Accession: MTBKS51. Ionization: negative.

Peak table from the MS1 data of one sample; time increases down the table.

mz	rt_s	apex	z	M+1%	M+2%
174.832	366	1.9e1	-	-	-
115.922	367	1.1e1	-	-	-
207.104	367	7.1e0	-	-	-
619.313	367	7.1e0	-	-	-
699.078	367	6.1e0	-	-	-
178.973	367	6.1e0	-	-	-
160.834	368	1.0e1	-	-	-
519.322	368	3.0e1	1	24	-
181.118	368	1.2e1	-	-	-
522.349	368	7.1e0	-	-	-
225.112	369	2.6e1	-	-	-
790.282	369	1.0e1	-	-	-
162.985	369	9.1e0	-	-	-
137.009	370	4.1e1	-	-	-
197.814	370	1.1e1	-	-	-
491.132	370	6.1e0	-	-	-
183.014	370	1.5e1	-	-	-
127.869	371	9.6e0	-	-	-
125.905	372	8.1e0	-	-	-
262.865	372	8.1e0	-	-	-
592.175	373	5.8e1	-	-	-
183.013	374	1.6e1	-	-	-
593.173	374	2.3e1	-	-	-
168.839	374	1.8e1	-	-	-
132.864	374	8.1e0	-	-	-
178.864	375	6.1e0	-	-	-
168.833	375	2.3e1	-	-	-
145.929	376	9.1e0	-	-	-
100.926	376	9.1e0	-	-	-
519.317	376	5.1e1	1	28	-
162.835	377	1.4e1	-	-	-
690.101	378	1.4e1	-	-	-
136.866	378	1.1e1	-	-	-
675.246	378	9.1e0	-	-	-
180.863	378	9.1e0	-	-	-
134.985	378	9.1e0	-	-	-
217.863	378	8.1e0	-	-	-
125.873	379	2.4e1	-	-	-
592.175	380	3.6e1	-	-	-
127.872	380	1.5e1	-	-	-
